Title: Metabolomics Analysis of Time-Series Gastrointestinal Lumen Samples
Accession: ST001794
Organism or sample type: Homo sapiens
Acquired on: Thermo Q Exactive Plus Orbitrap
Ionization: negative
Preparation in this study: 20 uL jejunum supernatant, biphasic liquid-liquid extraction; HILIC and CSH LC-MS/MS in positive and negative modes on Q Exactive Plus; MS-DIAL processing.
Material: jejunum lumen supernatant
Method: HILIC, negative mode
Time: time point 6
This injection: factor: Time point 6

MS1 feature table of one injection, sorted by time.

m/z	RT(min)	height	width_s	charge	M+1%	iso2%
265.011	1.83	3.7e5	3	1	21	31
65.013	1.83	2.7e5	8	-	-	-
143.033	1.83	1.3e5	4	-	-	-
375.028	1.84	1.4e5	7	1	20	-
211.082	1.85	8.9e4	13	-	-	-
393.118	1.85	7.9e4	5	1	21	-
305.032	1.85	4.3e5	4	1	12	4
132.866	1.85	3.7e5	5	-	-	-
101.932	1.85	2.7e5	5	-	-	-
173.019	1.85	1.0e5	3	-	-	-
140.984	1.86	1.1e5	41	-	-	-
116.927	1.87	4.0e5	9	-	-	-
137.034	1.88	5.3e5	5	1	7	-
515.190	1.89	9.3e4	5	1	33	-
281.138	1.89	2.1e5	8	1	18	-
262.986	1.92	9.7e4	4	-	-	-
89.023	1.92	4.8e5	10	-	-	-
299.102	1.92	2.8e5	4	1	18	-
101.932	1.94	2.6e5	2	-	-	-
94.923	1.94	1.3e5	23	-	-	-
92.926	1.94	2.0e5	12	-	-	-
122.023	1.97	7.8e4	2	-	-	-
173.827	1.97	1.9e5	4	-	-	-
136.861	1.98	5.4e5	3	-	-	-
98.905	1.98	2.8e5	3	-	-	-
100.903	1.98	9.2e4	3	-	-	-
138.858	1.98	8.1e4	3	-	-	-
64.944	1.98	8.0e4	3	-	-	-
110.932	1.98	7.4e4	3	-	-	-
232.763	1.98	7.1e4	2	-	-	-
65.013	1.98	2.9e5	7	-	-	-
108.934	1.98	1.6e5	3	-	-	-
183.051	1.99	1.0e5	3	-	-	-
195.065	2.00	1.6e5	3	1	11	-
75.007	2.00	1.3e5	35	-	-	-
180.032	2.00	1.1e5	5	-	-	-
219.050	2.01	3.3e5	8	-	-	-
209.067	2.01	1.7e5	3	-	-	-
142.997	2.01	7.8e4	10	-	-	-
113.023	2.01	7.2e4	17	-	-	-
65.013	2.02	2.5e5	4	-	-	-
237.060	2.02	1.4e5	12	-	-	-
84.007	2.03	2.3e5	4	-	-	-
165.054	2.03	1.3e5	4	1	12	-
92.926	2.03	1.9e5	10	-	-	-
227.996	2.06	3.0e5	5	1	10	-
261.136	2.06	1.6e5	4	1	14	39
227.031	2.06	1.4e5	9	-	-	-
116.919	2.06	1.4e5	9	1	9	-
257.818	2.06	8.1e4	12	-	-	-
132.866	2.07	3.9e5	2	-	-	-
271.165	2.07	3.6e5	4	1	15	-
115.002	2.07	2.0e5	2	-	-	-
179.033	2.07	1.0e5	11	-	-	-
112.984	2.07	4.4e5	18	-	-	-
141.018	2.07	7.4e4	7	-	-	-
363.107	2.08	4.1e5	6	1	21	3
101.932	2.08	2.8e5	6	-	-	-
159.028	2.08	1.9e5	6	1	7	-
209.021	2.08	1.3e5	8	1	10	-
111.007	2.08	1.1e5	11	-	-	-
201.039	2.09	1.0e5	4	-	-	-
113.925	2.10	7.4e4	13	-	-	-
191.055	2.10	2.5e5	8	1	8	-
369.027	2.11	4.4e5	13	1	17	3
116.927	2.11	4.4e5	10	-	-	-
171.011	2.11	3.3e5	6	-	-	-
110.974	2.11	1.3e5	2	-	-	-
117.054	2.11	1.2e5	10	-	-	-
132.866	2.11	4.2e5	2	-	-	-
167.835	2.11	4.2e5	3	-	-	-
129.018	2.11	3.3e5	5	-	-	-
65.013	2.11	2.6e5	4	-	-	-
131.033	2.11	1.4e5	1	-	-	-
85.003	2.11	8.9e4	11	-	-	-
421.206	2.11	8.3e4	4	1	22	-
84.007	2.12	2.8e5	5	-	-	-
101.932	2.12	2.6e5	4	-	-	-
158.081	2.12	1.4e5	4	-	-	-
116.024	2.12	1.2e5	28	-	-	-
110.974	2.14	1.3e5	7	-	-	-
147.028	2.14	5.2e5	2	1	8	-
131.033	2.14	3.1e5	2	1	5	-
330.074	2.15	2.7e5	3	1	15	32
243.050	2.15	2.7e5	3	1	10	-
305.032	2.15	1.6e5	6	1	12	-
219.086	2.15	8.9e4	3	-	-	-
167.835	2.16	4.8e5	3	-	-	-
340.102	2.16	4.7e5	3	1	17	-
258.019	2.16	1.6e5	15	-	-	-
432.310	2.16	9.2e4	5	1	29	-
146.964	2.16	1.5e5	1	-	-	-
119.945	2.17	1.5e5	2	-	-	-
65.013	2.17	2.7e5	4	-	-	-
132.866	2.18	5.7e5	4	-	-	-
357.093	2.18	1.3e5	3	1	13	-
211.060	2.18	1.0e5	4	-	-	-
194.854	2.19	2.5e5	8	-	-	-
196.852	2.19	2.5e5	6	-	-	-
145.049	2.19	1.8e5	1	-	-	-
198.849	2.19	9.9e4	6	-	-	-
134.893	2.20	5.0e5	3	-	-	-
359.097	2.20	1.1e5	4	1	14	-
147.028	2.21	4.8e5	3	-	-	-
161.912	2.21	3.7e5	2	-	-	-
383.043	2.21	1.3e5	14	-	-	-
400.050	2.21	3.2e5	10	1	19	-
263.015	2.21	1.1e5	12	-	-	-
134.893	2.22	6.0e5	5	-	-	-
251.011	2.22	5.4e5	8	2	21	-
210.024	2.22	2.9e5	6	1	7	-
101.932	2.22	2.3e5	5	-	-	-
225.869	2.22	1.3e5	9	-	-	-
503.031	2.22	7.1e4	5	1	27	-
65.013	2.24	3.1e5	5	-	-	-
63.991	2.24	2.4e5	3	-	-	-
62.984	2.25	1.3e5	8	-	-	-
165.039	2.25	1.0e5	4	-	-	-
540.134	2.25	8.8e4	7	1	43	-
135.893	2.25	7.5e4	10	-	-	-
248.921	2.26	5.7e5	12	-	-	-
223.871	2.26	5.7e5	9	-	-	-
241.898	2.26	2.5e5	9	-	-	-
245.894	2.26	5.3e5	10	-	-	-
240.901	2.26	2.6e5	9	-	-	-
116.927	2.26	2.4e5	1	-	-	-
136.890	2.27	1.9e5	11	-	-	-
186.904	2.27	1.8e5	9	-	-	-
247.891	2.27	7.9e4	10	-	-	-
101.932	2.27	2.4e5	3	-	-	-
159.885	2.27	2.3e5	9	-	-	-
162.912	2.27	7.7e4	7	-	-	-
265.911	2.27	7.5e4	9	-	-	-
236.003	2.29	1.0e5	13	-	-	-
161.912	2.29	5.5e5	5	-	-	-
250.891	2.29	3.5e5	8	-	-	-
161.883	2.29	1.3e5	9	-	-	-
188.902	2.29	8.6e4	9	-	-	-
89.023	2.31	4.0e5	2	-	-	-
65.013	2.31	2.6e5	4	-	-	-
239.091	2.31	1.2e5	3	1	15	-
227.996	2.32	1.6e5	6	-	-	-
197.066	2.32	1.1e5	5	-	-	-
204.931	2.32	1.0e5	12	-	-	-
326.108	2.32	7.9e4	3	-	-	-
116.927	2.32	3.2e5	2	-	-	-
309.118	2.32	1.4e5	4	1	14	-
214.879	2.32	1.1e5	12	-	-	-
231.942	2.32	1.1e5	12	-	-	-
144.065	2.32	9.2e4	4	-	-	-
288.057	2.32	8.6e4	4	-	-	-
254.014	2.32	7.4e4	12	-	-	-
132.866	2.35	5.6e5	3	-	-	-
204.980	2.36	2.0e5	14	-	-	-
216.980	2.36	1.0e5	5	-	-	-
132.866	2.38	5.9e5	2	-	-	-
210.024	2.38	1.7e5	5	-	-	-
116.927	2.38	3.9e5	3	-	-	-
111.007	2.38	2.3e5	2	-	-	-
249.060	2.38	1.0e5	6	1	11	-
228.008	2.38	9.9e4	5	2	21	-
65.013	2.39	2.2e5	3	-	-	-
119.945	2.39	1.8e5	8	-	-	-
116.024	2.39	1.3e5	4	-	-	-
84.007	2.40	2.3e5	4	1	4	-
99.007	2.40	2.4e5	7	1	5	-
83.012	2.40	1.2e5	3	-	-	-
377.068	2.40	9.4e4	5	1	21	-
303.052	2.40	9.0e4	3	1	8	-
175.020	2.40	8.0e4	5	-	-	-
101.932	2.40	2.9e5	6	-	-	-
85.028	2.40	2.0e5	5	1	7	-
75.007	2.40	1.9e5	43	-	-	-
96.958	2.40	1.4e5	5	-	-	-
65.013	2.41	2.2e5	4	-	-	-
71.012	2.41	1.4e5	8	-	-	-
340.102	2.41	1.0e5	4	1	20	-
117.017	2.41	1.1e5	6	-	-	-
132.866	2.42	6.3e5	4	-	-	-
173.025	2.42	3.9e5	5	-	-	-
251.002	2.42	1.1e5	6	-	-	-
116.927	2.42	4.3e5	4	-	-	-
172.028	2.42	1.0e5	5	1	6	-
129.054	2.43	1.7e5	5	-	-	-
135.043	2.43	1.3e5	22	-	-	-
92.926	2.43	1.2e5	4	-	-	-
83.012	2.43	1.0e5	2	-	-	-
211.046	2.43	9.0e4	5	-	-	-
167.835	2.45	5.4e5	6	-	-	-
101.932	2.45	2.9e5	6	-	-	-
241.071	2.45	1.6e5	5	-	-	-
171.011	2.46	1.7e5	5	-	-	-
129.054	2.46	2.5e5	5	-	-	-
132.866	2.47	6.2e5	4	-	-	-
116.927	2.47	4.3e5	2	-	-	-
391.033	2.48	2.5e5	24	-	-	-
369.027	2.48	1.9e5	7	1	18	-
84.007	2.49	2.0e5	5	-	-	-
116.927	2.49	4.3e5	9	-	-	-
161.044	2.49	3.5e5	6	1	7	-
65.013	2.49	2.7e5	3	-	-	-
111.018	2.52	1.3e5	2	-	-	-
168.143	2.52	1.1e5	8	-	-	-
439.159	2.52	9.8e4	5	-	-	-
174.039	2.53	8.5e4	12	-	-	-
133.013	2.53	5.6e5	34	-	-	-
144.065	2.54	8.4e4	4	-	-	-
129.054	2.54	1.9e5	2	-	-	-
173.044	2.54	1.0e5	15	-	-	-
65.013	2.55	2.8e5	3	-	-	-
134.893	2.55	9.8e4	2	-	-	-
309.118	2.56	1.3e5	6	-	-	-
432.310	2.56	7.5e4	6	1	32	-
101.932	2.57	2.5e5	3	-	-	-
84.007	2.57	2.1e5	5	-	-	-
129.054	2.58	1.9e5	2	-	-	-
111.018	2.58	1.4e5	3	-	-	-
96.958	2.58	1.3e5	11	-	-	-
158.081	2.58	1.5e5	10	-	-	-
159.028	2.58	1.2e5	5	1	9	-
197.806	2.58	1.0e5	32	-	-	-
299.089	2.58	8.6e4	6	-	-	-
129.054	2.59	1.8e5	3	1	10	-
111.018	2.59	1.4e5	1	-	-	-
147.028	2.59	1.7e5	6	-	-	-
116.919	2.59	1.4e5	8	-	-	-
92.926	2.61	1.7e5	17	-	-	-
239.059	2.61	7.2e4	14	-	-	-
189.018	2.62	1.8e5	14	-	-	-
94.923	2.62	1.2e5	27	-	-	-
129.054	2.63	1.5e5	6	-	-	-
101.932	2.63	2.4e5	2	-	-	-
116.919	2.63	1.6e5	3	-	-	-
132.866	2.64	6.2e5	2	-	-	-
253.092	2.64	1.1e5	7	-	-	-
219.050	2.64	8.4e4	5	-	-	-
415.196	2.64	7.2e4	6	-	-	-
65.013	2.64	2.3e5	2	-	-	-
101.932	2.66	2.6e5	2	-	-	-
84.007	2.67	2.1e5	5	1	4	-
515.303	2.68	8.7e4	15	-	-	-
325.047	2.68	8.4e4	10	-	-	-
195.809	2.68	8.2e4	32	-	-	-
289.071	2.69	2.9e5	10	-	-	-
65.013	2.69	2.2e5	5	-	-	-
101.932	2.70	2.5e5	3	-	-	-
246.991	2.72	2.5e5	6	1	10	-
369.027	2.73	3.1e5	7	1	17	5
391.123	2.73	2.9e5	4	1	18	4
101.932	2.73	2.6e5	4	-	-	-
381.094	2.73	1.2e5	5	-	-	-
312.116	2.75	8.5e4	6	-	-	-
84.007	2.76	2.1e5	5	-	-	-
311.112	2.76	5.4e5	7	-	-	-
347.089	2.76	7.7e4	7	-	-	-
393.175	2.77	9.3e4	5	-	-	-
65.013	2.78	2.3e5	3	-	-	-
131.033	2.78	1.8e5	1	-	-	-
92.926	2.79	1.6e5	5	-	-	-
101.932	2.79	2.4e5	1	-	-	-
65.013	2.80	2.7e5	1	-	-	-
232.975	2.81	2.1e5	5	1	8	5
65.013	2.82	2.5e5	2	-	-	-
92.926	2.84	1.5e5	3	-	-	-
98.905	2.86	1.2e5	27	-	-	-
103.038	2.86	1.2e5	5	-	-	-
65.013	2.86	1.9e5	1	-	-	-
84.007	2.86	1.9e5	5	-	-	-
92.926	2.88	1.4e5	3	-	-	-
101.932	2.89	2.5e5	5	-	-	-
116.927	2.89	5.2e5	16	-	-	-
136.861	2.89	3.4e5	38	-	-	-
173.827	2.89	1.4e5	17	-	-	-
221.901	2.90	1.3e5	32	-	-	-
293.042	2.91	2.0e5	5	1	12	29
215.031	2.91	1.2e5	19	-	-	-
461.157	2.91	8.7e4	5	1	29	34
124.986	2.91	8.1e4	29	-	-	-
197.008	2.91	7.5e4	3	-	-	-
187.940	2.92	4.0e5	24	-	-	-
208.984	2.92	2.9e5	9	1	9	-
167.033	2.92	2.9e5	8	-	-	-
269.042	2.92	2.8e5	9	1	12	33
119.030	2.92	2.5e5	4	-	-	-
257.066	2.92	1.7e5	8	1	13	11
195.012	2.92	1.2e5	3	-	-	-
126.903	2.92	7.4e4	12	-	-	-
190.075	2.92	5.0e5	3	1	3	28
87.044	2.92	3.3e5	3	-	-	-
113.023	2.92	3.3e5	8	1	7	-
101.932	2.92	3.1e5	3	-	-	-
173.961	2.92	1.7e5	4	-	-	-
130.049	2.93	2.8e5	3	-	-	-
311.167	2.93	2.8e5	8	1	17	-
165.018	2.93	2.7e5	9	-	-	-
115.002	2.93	2.5e5	9	-	-	-
325.183	2.93	2.3e5	8	1	23	-
99.007	2.93	2.1e5	14	-	-	-
145.049	2.93	1.1e5	7	-	-	-
193.034	2.93	1.1e5	7	-	-	-
141.018	2.93	9.9e4	8	-	-	-
108.934	2.93	9.5e4	23	-	-	-
137.023	2.93	7.8e4	10	-	-	-
157.049	2.93	7.8e4	6	-	-	-
196.024	2.93	7.7e4	8	-	-	-
163.060	2.94	3.2e5	6	1	8	-
243.026	2.94	3.0e5	8	1	9	-
220.975	2.94	2.8e5	7	1	6	-
219.013	2.94	2.6e5	40	-	-	-
391.123	2.94	2.6e5	6	1	17	-
87.007	2.94	2.4e5	10	-	-	-
173.044	2.94	2.4e5	7	1	10	-
98.905	2.94	2.2e5	10	-	-	-
84.007	2.94	2.1e5	6	-	-	-
117.018	2.94	1.9e5	7	-	-	-
154.997	2.94	1.5e5	8	-	-	-
140.984	2.94	1.5e5	105	-	-	-
233.040	2.94	1.5e5	7	-	-	-
265.147	2.94	1.4e5	7	1	17	-
297.152	2.94	1.2e5	7	1	20	-
229.514	2.94	1.2e5	5	-	-	-
172.956	2.94	1.1e5	5	-	-	-
233.065	2.94	1.1e5	7	-	-	-
251.011	2.94	9.8e4	4	2	19	-
85.028	2.94	9.6e4	11	-	-	-
143.033	2.94	8.8e4	8	-	-	-
100.903	2.94	8.3e4	9	-	-	-
289.019	2.94	7.8e4	9	-	-	-
117.927	2.95	1.3e5	8	-	-	-
189.056	2.95	1.0e5	6	-	-	-
72.991	2.95	9.6e4	9	-	-	-
65.013	2.96	2.5e5	9	-	-	-
207.050	2.96	1.6e5	9	-	-	-
96.958	2.96	1.4e5	14	-	-	-
115.013	2.96	1.2e5	6	-	-	-
121.028	2.96	1.2e5	13	-	-	-
68.994	2.96	7.6e4	18	-	-	-
203.072	2.96	7.1e4	5	-	-	-
142.997	2.96	7.1e4	9	-	-	-
173.925	2.97	1.8e5	6	-	-	-
381.094	2.97	8.9e4	7	-	-	-
101.932	2.98	3.5e5	3	1	7	-
159.009	2.98	2.1e5	4	-	-	-
129.935	2.98	1.3e5	7	-	-	-
85.003	2.98	9.9e4	139	-	-	-
245.023	2.98	8.9e4	8	-	-	-
115.019	2.98	8.9e4	5	-	-	-
129.035	2.98	7.5e4	5	-	-	-
99.924	2.99	1.3e5	75	-	-	-
232.930	2.99	1.2e5	16	-	-	-
111.005	2.99	1.1e5	7	-	-	-
165.040	2.99	9.1e4	8	-	-	-
195.028	2.99	2.7e5	17	1	11	-
217.015	2.99	1.5e5	5	-	-	-
197.021	2.99	8.9e4	12	-	-	-
200.019	2.99	7.5e4	15	-	-	-
235.996	3.00	1.1e5	11	-	-	-
210.981	3.00	8.6e4	9	-	-	-
393.175	3.00	8.4e4	6	-	-	-
192.065	3.00	1.0e5	10	-	-	-
138.986	3.00	8.3e4	19	-	-	-
183.005	3.00	8.3e4	8	-	-	-
102.955	3.01	9.4e4	58	-	-	-
159.937	3.01	8.5e4	21	-	-	-
160.934	3.01	3.3e5	19	-	-	-
221.902	3.01	1.3e5	17	-	-	-
101.932	3.02	3.3e5	5	-	-	-
136.890	3.02	7.8e4	11	-	-	-
65.013	3.03	2.2e5	2	-	-	-
173.827	3.03	1.3e5	36	-	-	-
174.963	3.03	8.0e4	7	-	-	-
107.011	3.03	7.5e4	9	-	-	-
171.830	3.03	5.0e5	44	-	-	-
134.893	3.03	2.6e5	11	-	-	-
92.926	3.03	1.6e5	3	-	-	-
116.024	3.03	1.2e5	53	-	-	-
213.878	3.03	7.6e4	8	-	-	-
94.923	3.04	1.1e5	6	-	-	-
297.037	3.04	9.8e4	16	-	-	-
377.180	3.05	1.1e5	5	-	-	-
92.926	3.06	1.6e5	5	-	-	-
89.004	3.06	8.2e4	62	-	-	-
135.009	3.06	8.4e4	30	-	-	-
65.013	3.07	2.7e5	3	1	3	-
103.038	3.08	2.1e5	27	-	-	-
75.007	3.09	1.2e5	8	-	-	-
105.016	3.09	7.8e4	14	-	-	-
84.007	3.10	1.8e5	3	-	-	-
94.923	3.10	1.0e5	2	-	-	-
84.007	3.12	2.1e5	1	-	-	-
65.013	3.13	2.5e5	1	-	-	-
253.092	3.14	6.0e5	6	1	10	-
243.063	3.14	3.3e5	7	1	10	31
92.926	3.14	1.6e5	1	-	-	-
84.007	3.14	1.9e5	2	-	-	-
101.932	3.14	2.8e5	6	-	-	-
94.923	3.14	1.1e5	13	-	-	-
311.112	3.14	7.6e4	8	-	-	-
65.013	3.17	2.8e5	3	-	-	-
119.945	3.20	7.2e4	32	-	-	-
